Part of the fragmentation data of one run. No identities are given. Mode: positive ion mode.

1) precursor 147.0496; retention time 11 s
(84.081 : 38)
(84.960 : 100)
(85.964 : 5)
(86.097 : 12)
(86.956 : 10)
(102.972 : 8)
(105.005 : 5)
(122.070 : 8)

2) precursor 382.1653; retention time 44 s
(84.960 : 7)
(138.022 : 6)
(156.033 : 14)
(174.044 : 7)
(184.028 : 96)
(185.031 : 6)
(186.025 : 1)
(192.055 : 3)
(202.039 : 100)
(203.041 : 7)
(204.041 : 2)
(220.049 : 34)
(221.053 : 2)
(237.093 : 2)
(255.101 : 1)
(283.097 : 16)
(284.100 : 2)
(301.107 : 5)

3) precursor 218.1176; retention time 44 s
(86.096 : 4)
(100.076 : 15)
(106.990 : 4)
(119.049 : 15)
(122.057 : 81)
(128.054 : 41)
(130.066 : 4)
(137.059 : 100)
(138.023 : 30)
(139.055 : 4)
(146.065 : 32)
(156.033 : 55)
(172.003 : 5)
(174.044 : 32)
(175.047 : 5)
(190.012 : 4)
(192.054 : 12)
(193.057 : 4)

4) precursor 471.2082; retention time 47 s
(129.104 : 5)
(132.065 : 16)
(194.093 : 7)
(195.077 : 78)
(196.084 : 7)
(205.097 : 5)
(223.071 : 100)
(224.071 : 11)
(272.009 : 5)
(276.135 : 5)
(294.147 : 14)
(362.854 : 7)

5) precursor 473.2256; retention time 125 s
(116.071 : 6)
(166.047 : 5)
(195.076 : 53)
(196.075 : 4)
(223.071 : 100)
(224.071 : 16)
(232.142 : 4)
(233.148 : 4)
(294.144 : 14)
(295.147 : 4)
(322.139 : 7)

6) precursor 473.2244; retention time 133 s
(116.071 : 10)
(120.043 : 2)
(122.061 : 3)
(133.077 : 2)
(161.074 : 2)
(166.050 : 2)
(179.084 : 2)
(195.077 : 58)
(196.079 : 7)
(213.086 : 5)
(223.071 : 100)
(224.074 : 11)
(225.079 : 2)
(232.145 : 3)
(241.080 : 2)
(294.146 : 13)
(295.147 : 3)
(322.140 : 6)

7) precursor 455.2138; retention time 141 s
(70.066 : 2)
(116.071 : 10)
(120.046 : 3)
(121.075 : 2)
(129.069 : 2)
(129.102 : 2)
(133.076 : 2)
(166.048 : 3)
(167.083 : 4)
(183.075 : 2)
(195.077 : 72)
(196.080 : 7)
(213.089 : 3)
(223.071 : 100)
(224.073 : 10)
(232.144 : 2)
(294.146 : 9)
(322.137 : 7)

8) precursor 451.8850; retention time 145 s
(70.066 : 2)
(110.071 : 2)
(116.071 : 15)
(120.044 : 2)
(122.060 : 4)
(129.103 : 2)
(161.071 : 3)
(166.049 : 5)
(167.081 : 3)
(195.076 : 91)
(196.079 : 4)
(213.089 : 4)
(223.071 : 100)
(224.075 : 7)
(232.146 : 4)
(235.117 : 2)
(294.145 : 8)
(322.139 : 6)

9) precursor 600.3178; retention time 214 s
(70.066 : 4)
(86.097 : 10)
(121.085 : 4)
(129.101 : 6)
(167.069 : 13)
(171.113 : 6)
(173.090 : 5)
(181.051 : 100)
(187.145 : 10)
(189.090 : 6)
(201.125 : 6)
(209.080 : 11)
(228.132 : 6)
(229.120 : 5)
(230.076 : 6)
(230.119 : 4)
(329.150 : 4)
(531.262 : 4)

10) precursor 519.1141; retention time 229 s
(86.095 : 6)
(120.081 : 15)
(126.024 : 6)
(151.042 : 12)
(159.090 : 15)
(180.103 : 8)
(215.138 : 16)
(242.145 : 9)
(243.069 : 5)
(243.132 : 11)
(244.133 : 7)
(271.060 : 100)
(272.064 : 33)

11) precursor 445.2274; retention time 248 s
(154.136 : 7)
(184.091 : 4)
(185.099 : 10)
(188.108 : 27)
(189.111 : 4)
(202.122 : 27)
(203.126 : 3)
(216.104 : 8)
(216.138 : 100)
(217.141 : 17)
(233.086 : 8)
(234.090 : 4)
(294.164 : 5)
(327.142 : 11)
(342.160 : 6)
(359.133 : 3)
(401.235 : 29)
(402.241 : 9)

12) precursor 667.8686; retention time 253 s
(169.132 : 8)
(171.111 : 5)
(172.070 : 7)
(183.148 : 7)
(186.124 : 5)
(211.145 : 11)
(214.120 : 5)
(229.154 : 100)
(230.160 : 18)
(241.093 : 4)
(271.172 : 4)
(308.193 : 7)
(316.148 : 5)
(407.258 : 5)
(472.222 : 4)
(528.172 : 4)
(584.240 : 6)
(601.250 : 4)

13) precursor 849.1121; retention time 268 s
(271.062 : 26)
(272.063 : 9)
(293.042 : 8)
(309.010 : 24)
(327.020 : 15)
(339.267 : 15)
(345.031 : 30)
(363.041 : 44)
(464.285 : 100)
(465.286 : 20)
(466.279 : 8)
(482.286 : 8)
(565.064 : 9)
(579.063 : 66)
(580.063 : 39)
(597.072 : 35)
(598.071 : 12)
(807.996 : 10)

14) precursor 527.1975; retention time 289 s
(213.164 : 6)
(243.075 : 5)
(355.262 : 7)
(393.211 : 49)
(394.212 : 18)
(411.221 : 100)
(412.225 : 23)
(429.234 : 49)
(430.233 : 8)
(431.241 : 5)
(447.239 : 17)
(465.248 : 8)
(466.248 : 7)
(491.177 : 14)
(492.187 : 6)
(509.195 : 19)
(510.187 : 11)
(527.197 : 51)

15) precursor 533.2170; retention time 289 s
(133.105 : 3)
(142.938 : 100)
(144.941 : 4)
(277.054 : 3)
(309.142 : 5)
(355.260 : 5)
(411.222 : 3)
(413.267 : 42)
(414.271 : 12)
(417.238 : 17)
(418.237 : 3)
(435.249 : 7)
(531.197 : 4)
(531.362 : 3)
(533.214 : 15)

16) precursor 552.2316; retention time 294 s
(393.207 : 11)
(395.226 : 79)
(396.229 : 23)
(411.224 : 17)
(413.238 : 100)
(414.241 : 29)
(426.322 : 11)
(431.250 : 28)
(432.255 : 10)
(465.248 : 8)
(493.194 : 89)
(494.197 : 24)
(495.190 : 11)
(509.183 : 9)
(511.205 : 38)
(512.202 : 19)
(513.206 : 8)
(527.194 : 8)

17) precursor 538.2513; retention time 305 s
(105.069 : 1)
(148.004 : 2)
(458.333 : 2)
(486.266 : 2)
(502.229 : 16)
(503.234 : 4)
(520.244 : 21)
(521.246 : 6)
(522.249 : 2)
(535.346 : 3)
(538.250 : 100)

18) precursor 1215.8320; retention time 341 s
(437.266 : 1)
(805.529 : 2)
(806.532 : 1)
(823.540 : 100)
(824.543 : 52)
(825.547 : 15)
(826.546 : 3)
(827.539 : 2)
(1215.832 : 2)

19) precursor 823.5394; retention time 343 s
(373.276 : 20)
(413.266 : 29)
(429.241 : 77)
(430.243 : 63)
(431.242 : 32)
(435.248 : 100)
(436.251 : 24)
(465.253 : 30)
(624.370 : 35)
(624.870 : 38)
(625.369 : 24)
(632.355 : 38)
(632.856 : 24)
(805.520 : 67)
(806.523 : 40)
(820.511 : 46)
(821.519 : 97)
(823.535 : 24)

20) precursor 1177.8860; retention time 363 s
(195.138 : 2)
(215.180 : 1)
(243.211 : 2)
(321.258 : 2)
(339.269 : 11)
(340.272 : 3)
(357.280 : 100)
(357.816 : 1)
(358.283 : 47)
(359.286 : 6)
(375.290 : 31)
(376.293 : 9)
(393.300 : 4)
(767.582 : 5)
(768.586 : 3)
(785.593 : 25)
(786.596 : 14)
(787.600 : 4)

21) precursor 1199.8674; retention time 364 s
(357.279 : 1)
(413.267 : 3)
(415.283 : 100)
(416.286 : 26)
(417.290 : 4)
(433.293 : 13)
(434.297 : 3)
(608.419 : 1)
(608.921 : 1)
(807.574 : 18)
(808.578 : 9)
(809.581 : 3)

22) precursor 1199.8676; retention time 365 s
(357.280 : 2)
(413.267 : 17)
(414.270 : 5)
(415.283 : 100)
(416.286 : 26)
(417.289 : 4)
(433.293 : 13)
(434.297 : 3)
(608.420 : 1)
(608.921 : 1)
(807.574 : 17)
(808.578 : 9)
(809.580 : 3)

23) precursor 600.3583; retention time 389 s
(498.370 : 4)
(559.330 : 25)
(560.335 : 7)
(561.321 : 5)
(577.341 : 100)
(578.345 : 44)
(579.339 : 7)
(595.356 : 42)
(596.354 : 12)

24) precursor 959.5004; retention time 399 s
(169.046 : 4)
(959.497 : 100)

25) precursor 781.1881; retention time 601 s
(123.039 : 3)
(137.056 : 3)
(209.074 : 3)
(223.066 : 3)
(281.052 : 5)
(285.009 : 3)
(299.062 : 5)
(301.060 : 3)
(325.125 : 2)
(343.016 : 2)
(355.070 : 7)
(356.070 : 7)
(357.068 : 5)
(359.031 : 4)
(360.028 : 2)
(371.106 : 2)
(779.528 : 3)
(781.187 : 100)

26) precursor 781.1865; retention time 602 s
(223.060 : 7)
(224.062 : 5)
(225.060 : 3)
(283.051 : 3)
(285.014 : 4)
(299.067 : 4)
(300.069 : 5)
(301.058 : 3)
(342.022 : 3)
(355.067 : 9)
(356.067 : 7)
(357.073 : 6)
(359.029 : 5)
(360.029 : 4)
(361.021 : 3)
(373.097 : 3)
(431.090 : 3)
(781.189 : 100)

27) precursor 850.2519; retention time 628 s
(73.048 : 9)
(223.064 : 32)
(224.064 : 9)
(225.041 : 8)
(281.054 : 16)
(285.010 : 19)
(297.085 : 8)
(299.062 : 27)
(341.019 : 20)
(355.070 : 100)
(356.075 : 36)
(357.066 : 24)
(359.028 : 22)
(371.100 : 36)
(372.103 : 15)
(415.037 : 11)
(429.087 : 21)
(430.092 : 15)

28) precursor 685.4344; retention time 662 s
(107.967 : 9)
(123.042 : 8)
(158.965 : 13)
(181.085 : 7)
(183.062 : 8)
(197.079 : 10)
(211.095 : 9)
(216.922 : 8)
(221.116 : 7)
(237.111 : 12)
(249.105 : 6)
(269.137 : 7)
(277.145 : 7)
(627.574 : 6)
(683.435 : 11)
(683.542 : 8)
(683.630 : 10)
(685.437 : 100)

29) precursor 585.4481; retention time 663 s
(123.041 : 9)
(197.079 : 15)
(209.075 : 13)
(211.097 : 6)
(233.077 : 5)
(238.118 : 7)
(251.087 : 7)
(251.129 : 6)
(253.100 : 5)
(281.134 : 6)
(529.379 : 9)
(582.368 : 23)
(583.308 : 6)
(583.393 : 9)
(585.451 : 100)

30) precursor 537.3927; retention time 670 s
(123.042 : 61)
(135.000 : 27)
(158.964 : 30)
(177.087 : 31)
(181.083 : 25)
(193.080 : 29)
(197.080 : 30)
(223.094 : 43)
(236.135 : 29)
(237.106 : 32)
(267.117 : 46)
(282.281 : 50)
(283.280 : 26)
(336.801 : 28)
(426.789 : 27)
(535.280 : 42)
(535.324 : 64)
(537.393 : 100)

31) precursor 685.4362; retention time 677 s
(685.436 : 100)

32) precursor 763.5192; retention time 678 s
(101.071 : 100)
(102.076 : 11)
(104.993 : 5)
(123.041 : 5)
(132.987 : 7)
(216.923 : 8)
(226.952 : 17)
(383.169 : 6)
(551.333 : 5)

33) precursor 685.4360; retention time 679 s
(685.436 : 100)

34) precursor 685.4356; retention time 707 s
(90.976 : 5)
(123.043 : 7)
(132.986 : 4)
(158.962 : 4)
(162.999 : 2)
(197.079 : 3)
(205.045 : 3)
(207.098 : 4)
(216.922 : 5)
(226.952 : 10)
(233.022 : 3)
(237.111 : 5)
(253.099 : 2)
(309.131 : 2)
(683.353 : 3)
(683.407 : 3)
(683.440 : 4)
(685.436 : 100)

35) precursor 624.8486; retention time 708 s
(80.947 : 2)
(90.978 : 2)
(158.963 : 6)
(181.082 : 2)
(197.078 : 2)
(209.081 : 2)
(216.924 : 6)
(218.919 : 3)
(226.949 : 7)
(393.978 : 2)
(413.973 : 3)
(475.998 : 3)
(477.992 : 4)
(540.008 : 11)
(558.016 : 2)
(621.415 : 2)
(622.029 : 100)
(623.031 : 18)

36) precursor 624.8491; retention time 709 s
(123.041 : 2)
(158.963 : 7)
(216.922 : 5)
(218.921 : 3)
(226.950 : 5)
(237.111 : 3)
(251.091 : 2)
(351.964 : 2)
(393.975 : 2)
(413.982 : 3)
(475.994 : 2)
(477.990 : 3)
(478.988 : 2)
(540.008 : 5)
(558.018 : 5)
(621.381 : 2)
(622.029 : 100)
(623.031 : 20)

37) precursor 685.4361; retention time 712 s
(90.979 : 5)
(132.989 : 4)
(137.060 : 7)
(158.961 : 13)
(162.997 : 4)
(193.084 : 3)
(197.077 : 3)
(209.078 : 4)
(216.925 : 6)
(226.950 : 11)
(237.110 : 4)
(239.088 : 4)
(240.967 : 4)
(255.122 : 3)
(277.145 : 3)
(683.297 : 3)
(683.356 : 5)
(685.438 : 100)

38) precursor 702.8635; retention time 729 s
(90.979 : 4)
(158.964 : 26)
(226.917 : 1)
(226.951 : 100)
(227.956 : 3)
(280.895 : 2)
(282.896 : 1)
(291.903 : 1)
(294.938 : 4)
(296.865 : 2)
(362.926 : 14)
(363.935 : 1)
(430.911 : 5)

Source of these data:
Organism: Acinonyx jubatus
Instrument: maXis
Treatment: original diet (Special Beef)
Method: C18 positive ESI maXis
Material: feces
Health: healthy
Title: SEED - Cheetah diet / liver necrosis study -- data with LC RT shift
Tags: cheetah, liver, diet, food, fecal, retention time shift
